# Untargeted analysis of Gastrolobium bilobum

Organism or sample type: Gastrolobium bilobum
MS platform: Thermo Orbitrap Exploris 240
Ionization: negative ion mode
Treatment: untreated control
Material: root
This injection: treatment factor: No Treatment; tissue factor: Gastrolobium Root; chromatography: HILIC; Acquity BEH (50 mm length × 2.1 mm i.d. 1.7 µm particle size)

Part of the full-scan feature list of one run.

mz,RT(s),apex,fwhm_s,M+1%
257.080,15,9.0e4,1,-
299.866,15,8.9e4,1,-
179.071,15,7.1e4,1,-
169.834,15,6.8e4,1,-
199.805,15,4.3e5,1,-
213.964,15,3.9e5,1,-
468.077,15,2.4e5,1,-
457.206,15,2.2e5,1,-
470.075,15,2.0e5,1,-
226.145,15,1.2e5,1,-
272.999,15,1.1e5,1,-
417.211,15,1.1e5,1,-
285.134,15,9.7e4,1,-
239.093,15,9.7e4,1,-
261.892,15,8.9e4,1,-
365.195,15,8.6e4,1,-
362.229,15,7.7e4,1,-
339.838,15,6.5e4,1,-
283.110,15,3.9e5,1,-
256.113,15,3.0e5,1,-
189.077,15,2.1e5,1,-
199.061,15,1.8e5,1,-
241.035,15,1.2e5,1,-
226.036,15,1.0e5,1,-
239.129,15,9.6e4,1,-
254.067,15,7.9e4,1,-
289.166,15,6.5e4,1,-
241.072,15,6.1e4,1,-
194.989,15,5.8e4,1,-
214.145,15,5.8e5,1,-
162.839,15,3.9e5,1,-
163.040,15,3.1e5,1,-
301.068,15,2.1e5,1,-
315.181,15,2.0e5,1,-
164.836,15,1.4e5,1,-
211.061,15,1.4e5,1,-
237.041,15,1.2e5,1,-
271.082,15,1.1e5,1,-
241.145,15,8.7e4,2,-
267.124,15,7.2e4,1,-
367.176,15,7.1e4,1,-
259.155,15,6.6e4,1,-
239.056,15,5.9e4,1,-
287.022,16,4.1e5,1,-
225.113,16,3.8e5,1,-
179.035,16,3.0e5,1,-
229.145,16,2.7e5,1,-
351.087,16,2.7e5,1,-
165.019,16,1.9e5,1,-
277.184,16,1.8e5,1,-
143.108,16,1.8e5,1,-
371.171,16,1.7e5,1,-
243.124,16,1.7e5,0,-
257.139,16,1.5e5,1,-
213.113,16,1.4e5,1,-
227.129,16,1.1e5,1,-
273.134,16,6.6e4,1,-
197.045,16,5.8e4,1,-
283.155,16,5.5e4,1,-
261.134,16,2.5e5,1,-
125.097,16,1.5e5,1,-
227.020,16,1.2e5,1,-
199.098,16,1.0e5,1,-
133.066,16,3.8e5,0,-
481.054,16,2.5e5,1,-
195.030,16,1.0e5,1,-
186.114,16,4.5e5,1,-
331.178,16,3.9e5,1,-
289.033,16,3.9e5,1,-
477.181,16,3.8e5,1,-
159.066,16,3.6e5,1,-
222.077,16,1.8e5,1,-
227.056,16,2.6e5,1,-
247.119,16,1.7e5,1,-
369.121,16,1.0e5,1,-
229.108,16,7.5e4,3,-
318.124,16,4.1e5,1,-
306.023,16,2.8e5,1,-
231.015,16,1.9e5,1,-
284.041,16,1.7e5,1,-
318.944,16,1.7e5,1,-
227.053,16,1.3e5,1,-
68.014,16,1.1e5,1,-
236.831,16,9.4e4,2,-
316.739,16,8.4e4,1,-
136.863,16,4.3e5,1,-
319.028,16,3.3e5,0,-
261.078,16,1.2e5,1,-
225.004,17,3.8e5,1,-
168.887,17,2.3e5,1,-
239.904,17,2.0e5,1,-
155.874,17,1.7e5,1,-
236.005,17,1.4e5,1,-
157.872,17,1.1e5,1,-
194.046,17,8.9e4,1,-
222.041,17,8.4e4,1,-
370.934,17,7.0e4,1,-
243.899,17,5.2e5,1,-
212.885,17,4.3e5,1,-
185.866,17,3.6e5,1,-
